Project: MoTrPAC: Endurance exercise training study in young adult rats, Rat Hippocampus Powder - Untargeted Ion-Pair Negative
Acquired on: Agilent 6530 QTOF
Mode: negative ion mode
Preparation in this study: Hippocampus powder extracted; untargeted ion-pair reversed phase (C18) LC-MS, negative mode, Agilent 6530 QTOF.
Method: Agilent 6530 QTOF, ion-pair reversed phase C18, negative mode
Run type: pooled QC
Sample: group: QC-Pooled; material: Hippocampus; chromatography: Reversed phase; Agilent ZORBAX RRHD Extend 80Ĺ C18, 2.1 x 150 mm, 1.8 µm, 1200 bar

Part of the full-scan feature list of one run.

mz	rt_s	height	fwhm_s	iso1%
625.140	350	7.9e3	4	-
87.009	350	6.4e3	8	-
316.035	350	5.7e3	5	-
296.008	351	1.1e4	5	12
607.129	351	1.1e4	4	-
298.024	352	2.6e4	4	10
242.034	352	1.1e4	5	-
639.765	352	9.8e3	4	-
406.075	352	6.0e3	4	21
541.788	352	5.4e3	3	-
396.000	352	4.7e3	4	-
582.068	353	4.4e3	6	30
194.947	354	4.9e4	6	-
96.970	354	3.5e4	6	-
292.924	354	2.8e4	7	-
176.936	354	2.3e4	6	-
390.901	354	1.9e4	7	-
78.960	354	1.1e4	8	-
586.854	354	5.2e3	7	-
488.877	355	1.1e4	6	-
560.140	355	4.6e3	7	16
412.882	356	4.8e3	13	-
722.989	357	5.2e3	6	19
624.800	359	5.8e3	15	-
526.824	361	5.3e3	15	-
744.759	362	6.1e3	13	-
532.841	365	4.7e3	14	-
955.972	367	9.8e3	25	-
136.892	369	1.1e4	18	-
134.895	370	3.3e4	18	-
135.895	371	4.7e3	17	-
519.053	379	1.6e4	7	15
801.064	379	5.4e3	7	21
639.011	380	5.6e3	9	25
1010.027	386	8.4e3	16	-
89.025	394	5.6e3	10	-
343.020	404	3.1e4	6	9
537.016	404	2.5e4	6	15
171.007	404	1.7e4	10	-
709.029	404	1.0e4	6	16
365.002	404	9.6e3	7	-
903.025	404	7.8e3	6	24
731.011	404	7.8e3	6	19
828.989	404	5.5e3	6	17
515.034	404	4.8e3	7	-
1097.018	404	4.6e3	5	28
472.063	404	4.4e3	6	27
558.999	405	6.4e3	8	-
482.102	408	1.2e4	9	24
270.932	408	6.7e3	17	17
478.090	412	5.4e3	6	17
306.077	413	7.3e3	7	19
166.019	415	8.1e3	8	-
596.903	418	5.4e3	8	-
484.911	419	4.9e3	9	-
796.076	430	1.9e4	9	28
906.136	430	4.5e3	8	33
774.095	431	1.0e5	7	28
760.078	431	3.9e4	9	25
834.116	431	6.7e3	8	36
662.102	432	3.3e5	9	26
540.054	432	2.0e5	9	22
993.657	432	4.8e4	7	78
1004.647	432	9.9e3	8	80
932.632	432	4.8e3	7	96
744.105	433	2.0e4	11	33
762.028	433	9.2e3	10	41
684.084	434	1.8e4	10	25
196.029	434	7.1e3	5	-
782.061	434	5.0e3	11	30
562.036	435	7.6e3	10	30
644.039	435	5.9e3	10	34
725.097	437	1.0e4	11	29
985.153	438	3.9e4	7	35
922.131	438	1.9e4	7	34
747.081	438	4.5e3	9	37
1007.135	439	1.4e4	8	41
944.113	439	7.7e3	9	37
645.097	439	6.0e3	8	26
582.074	440	8.2e3	7	23
519.053	440	4.8e3	7	-
146.966	445	7.4e3	13	-
459.031	449	4.6e3	7	17
601.107	451	4.7e3	8	48
550.112	452	4.7e3	6	-
229.012	452	4.7e3	10	-
325.015	462	9.1e3	7	16
116.929	462	4.5e3	17	-
585.044	464	7.2e3	6	22
607.026	464	5.1e3	7	18
519.052	465	1.0e4	7	15
259.022	465	6.5e3	6	-
583.058	472	1.8e4	8	21
449.058	472	8.6e3	6	18
647.065	473	1.7e5	6	22
669.046	473	2.4e4	6	21
971.099	473	2.0e4	5	33
323.029	473	1.7e4	7	13
1015.063	473	1.3e4	6	37
408.006	473	7.5e3	8	19
345.011	473	6.4e3	8	16
422.954	473	6.1e3	7	-
951.060	473	4.6e3	7	34
605.040	473	4.5e3	8	23
420.998	473	4.4e3	7	16
993.081	474	1.8e4	6	35
754.024	474	5.9e3	6	23
929.076	474	4.7e3	7	37
982.991	476	8.5e3	11	21
1034.061	479	6.1e3	7	44
671.029	480	4.3e4	5	25
686.038	480	4.1e4	6	24
607.026	480	6.8e3	6	-
1049.071	480	6.0e3	6	36
622.037	480	5.6e3	6	35
816.999	480	5.0e3	6	31
695.038	481	5.3e4	6	25
1058.069	481	2.6e4	6	36
1080.050	481	1.5e4	6	47
1102.032	481	6.6e3	7	64
717.019	481	5.1e3	6	-
710.048	482	1.9e5	5	23
1073.080	482	6.0e4	5	39
1095.060	482	3.2e4	6	43
362.025	482	2.8e4	5	-
347.016	482	2.1e4	6	13
732.028	482	1.8e4	6	28
1117.040	482	1.6e4	6	49
832.009	482	7.0e3	6	28
1080.584	482	5.0e3	4	39
725.058	483	1.5e5	5	27
1088.090	483	4.8e4	5	42
1110.070	483	2.5e4	5	-
1133.049	483	6.8e3	4	37
446.997	483	6.1e3	5	-
982.019	485	1.1e4	5	-
1133.127	486	7.1e3	4	-
817.057	486	4.7e3	5	36
832.068	487	9.3e3	6	30
146.966	490	1.1e4	15	-
554.204	494	6.2e3	7	29
61.989	501	5.6e3	15	-
1169.122	509	5.5e3	4	-
1100.117	509	4.5e3	14	-
431.034	510	1.2e4	14	-
1078.138	510	9.9e3	11	43
717.106	510	5.5e3	12	-
1086.149	510	4.8e3	14	25
1063.166	511	5.3e4	11	-
428.059	511	1.8e4	13	17
693.120	512	1.8e6	9	26
346.056	512	1.6e5	9	13
445.981	512	2.3e4	9	33
1040.183	513	7.6e5	8	41
708.138	513	4.1e4	8	-
565.166	513	3.0e4	7	23
1055.200	513	3.0e4	8	29
59.959	513	7.3e3	6	-
587.148	513	5.1e3	8	30
707.136	514	7.0e3	9	-
791.087	514	5.4e3	12	-
1062.163	515	1.3e5	11	-
715.101	515	8.2e4	12	27
1064.168	515	1.6e4	11	-
558.065	515	9.8e3	10	26
1062.665	515	6.9e3	11	26
409.051	515	6.7e3	11	-
737.082	516	7.7e3	13	35
1073.155	516	6.3e3	12	71
1077.182	516	5.4e3	12	-
510.062	516	4.7e3	16	-
444.028	516	4.6e3	12	-
1084.145	517	3.6e4	13	41
546.064	518	1.3e4	6	24
450.041	518	4.6e3	15	18
800.078	519	9.3e3	10	30
1169.122	519	4.8e3	8	52
146.966	526	8.0e3	20	-
655.109	538	1.3e4	5	37
980.188	538	7.4e3	4	40
633.127	539	6.6e4	13	29
958.207	539	1.4e4	12	46
940.198	539	5.6e3	4	47
649.095	539	4.8e3	5	26
711.070	540	6.2e3	12	34
611.146	542	1.2e6	10	27
597.172	542	8.9e3	11	34
773.197	545	1.1e4	7	33
554.124	546	6.9e3	7	32
779.218	546	5.6e3	8	28
655.110	547	7.8e3	8	36
146.967	551	4.6e3	6	-
822.181	552	1.7e4	7	34
844.162	552	7.7e3	8	33
536.069	552	5.8e3	8	22
1033.215	552	4.9e3	6	49
1055.197	553	5.1e3	6	44
846.158	556	8.6e3	5	34
824.178	556	6.6e3	8	37
1057.195	556	4.9e3	5	51
613.141	557	1.3e5	6	22
698.118	557	8.0e3	5	27
635.122	557	7.7e3	5	-
837.087	558	7.1e3	5	-
815.105	558	6.8e3	5	-
798.067	558	5.0e3	5	31
604.070	559	1.0e5	6	21
587.030	559	1.7e4	8	19
626.052	559	7.3e3	5	32
599.194	559	4.9e3	5	29
565.048	560	2.2e5	8	17
1170.123	560	1.9e4	5	45
1192.105	560	1.0e4	6	35
1153.084	560	8.8e3	6	40
1179.193	560	5.9e3	5	45
1131.101	561	2.4e4	5	38
1194.110	561	1.5e4	6	36
1172.128	562	4.7e4	6	41
784.059	562	5.1e3	8	26
606.075	563	4.4e5	7	20
803.104	564	2.7e4	7	31
628.056	564	1.8e4	9	20
762.077	564	1.2e4	8	24
825.086	564	1.0e4	9	32
643.117	564	7.4e3	11	39
801.100	564	4.7e3	7	33
782.143	567	6.1e3	10	31
562.084	570	7.1e3	12	22
371.071	571	4.9e4	8	14
645.097	571	4.4e3	8	38
568.101	572	3.1e4	7	21
588.075	572	2.5e4	7	24
590.083	572	1.2e4	6	20
765.131	572	1.1e4	6	32
787.112	572	1.1e4	6	35
785.105	572	8.3e3	7	27
393.053	572	7.9e3	6	16
809.095	572	4.8e3	5	-
174.041	573	1.8e4	7	8
686.122	573	6.5e3	8	33
540.054	574	7.0e3	8	33
659.111	577	6.1e3	7	32
788.068	578	8.8e3	5	35
558.065	579	4.6e4	8	20
207.015	579	1.0e4	8	-
135.030	579	8.0e3	7	-
525.020	579	4.8e3	8	-
1001.089	580	8.7e3	5	28
672.021	581	7.5e3	6	20
442.017	582	1.5e4	8	14
665.069	582	1.5e4	8	24
885.041	582	1.4e4	6	28
907.023	582	7.5e3	5	33
846.021	583	6.5e3	5	23
195.993	584	7.6e3	5	-
124.008	584	4.7e3	5	-
639.018	584	4.4e3	4	26
1009.992	586	4.4e3	10	30
742.069	588	3.5e4	8	24
840.036	588	2.4e4	6	29
938.003	588	8.1e3	5	25
959.985	588	4.4e3	5	35
1180.031	590	4.4e3	5	25
664.118	591	3.2e4	7	29
1082.063	591	8.2e3	5	34
1004.113	591	6.2e3	5	32
798.935	591	5.9e3	7	-
194.928	591	4.8e3	11	-
523.991	592	6.8e3	9	12
1018.980	592	5.7e3	6	29
678.985	593	5.0e4	7	21
1040.962	593	1.4e4	6	27
700.967	593	9.1e3	8	20
1046.983	593	5.3e3	6	15
345.009	593	4.6e3	8	-
766.019	594	2.0e5	7	21
338.989	594	4.5e4	7	9
1106.014	594	2.7e4	6	30
1127.996	594	2.1e4	7	28
685.006	594	1.0e4	6	8
1112.035	594	4.9e3	6	-
1193.047	595	3.3e4	6	32
572.080	595	2.6e4	9	19
772.038	595	1.9e4	7	-
781.037	595	9.9e3	8	-
708.996	595	5.6e3	6	15
999.110	595	4.4e3	9	49
853.052	596	1.1e5	7	29
426.023	596	9.1e4	8	13
788.001	596	1.8e4	9	19
796.029	596	1.5e4	7	22
868.070	596	9.4e3	8	-
660.975	597	5.6e3	5	-
780.034	598	1.5e4	7	-
748.008	598	1.3e4	7	18
875.034	598	1.3e4	10	31
693.001	598	7.9e3	6	16
1120.030	598	6.4e3	6	37
640.032	601	7.7e3	6	21
191.020	603	1.0e4	7	-
604.105	604	9.2e3	7	-
605.109	604	6.8e3	6	38
662.156	604	6.8e3	7	25
558.064	605	7.7e3	16	25
540.054	606	6.1e3	16	21
916.212	607	5.2e3	7	52
436.103	609	5.7e3	6	-
1040.962	611	4.8e3	6	25
678.985	612	1.8e4	6	17
700.966	612	8.5e3	6	15
740.187	614	1.3e4	8	33
726.172	616	4.7e3	7	31
762.084	616	4.6e3	6	-
689.157	616	4.5e3	6	69
422.088	617	1.7e4	6	22
146.966	617	4.5e3	7	-
683.166	621	6.2e3	8	35
853.163	622	7.8e3	8	37
711.110	622	5.7e3	6	-
615.141	623	6.1e3	5	33
639.139	623	4.8e3	6	32
607.174	624	2.2e5	5	25
629.156	624	2.1e5	5	27
303.084	624	2.1e5	5	12
955.228	624	6.2e4	5	42
651.138	624	4.9e4	6	28
977.210	624	3.9e4	5	37
285.073	624	3.8e4	5	13
999.192	624	1.3e4	6	35
673.120	624	1.1e4	6	25
325.066	624	8.7e3	6	12
971.197	624	7.5e3	6	49
645.124	624	5.8e3	6	36
289.067	624	4.4e3	5	-
68.245	625	7.5e3	6	-
68.162	625	7.2e3	6	-
68.079	625	5.1e3	6	-
790.170	626	1.2e4	10	35
68.328	626	5.7e3	6	-
788.139	629	1.8e4	5	31
766.158	629	1.2e4	5	29
462.067	631	3.2e4	7	17
925.141	631	2.5e4	6	29
687.107	631	1.9e4	7	30
691.276	632	3.6e4	5	45
947.123	632	1.4e4	6	35
484.049	632	1.3e4	7	24
969.104	632	7.8e3	6	33
408.130	632	5.0e3	8	28
852.171	632	4.4e3	6	-
610.112	635	6.0e3	6	-
579.027	638	2.6e4	6	16
601.010	638	4.8e3	7	-
784.149	643	2.6e4	7	33
991.209	643	1.4e4	7	39
806.132	643	6.2e3	6	47
1013.190	643	5.2e3	7	44
638.031	646	5.6e3	8	27
320.063	649	1.6e4	6	12
663.114	649	1.5e4	6	27
849.040	651	1.2e4	7	27
871.021	651	5.2e3	7	32
505.989	654	5.2e4	7	13
1012.984	654	1.8e4	6	27
1034.966	654	1.7e4	6	22
1056.948	654	6.9e3	7	34
527.971	655	1.0e4	8	20
652.047	657	1.3e4	8	19
146.966	668	5.2e3	14	-
326.193	672	9.6e3	28	-
124.984	672	7.8e3	16	-
1124.086	675	9.0e3	10	47
1071.176	677	1.8e5	7	42
1093.157	677	5.5e4	9	41
1082.168	677	6.9e3	6	73
1093.659	677	4.4e3	6	25
1115.139	679	2.3e4	10	38
1137.121	680	1.1e4	11	46
1159.103	681	7.4e3	10	47
766.107	682	1.5e4	7	27
212.979	700	4.8e3	6	-
402.297	714	6.6e3	9	28
399.323	714	6.3e3	10	29
130.945	732	4.8e3	15	-
982.992	770	3.8e5	3	21
980.017	770	2.7e5	4	23
473.219	808	2.0e4	7	30
59.015	808	6.0e3	9	-
558.329	808	4.7e3	6	43
447.134	815	6.3e3	5	26
542.333	826	2.2e5	6	31
539.359	826	1.9e5	6	32
61.989	826	8.1e4	8	-
1019.702	826	9.2e3	5	69
146.966	827	8.2e3	53	-
124.984	829	4.4e3	35	-
654.419	855	4.8e3	7	39
265.140	862	1.2e4	5	-
529.336	862	6.6e3	5	30
146.962	864	6.5e3	12	-
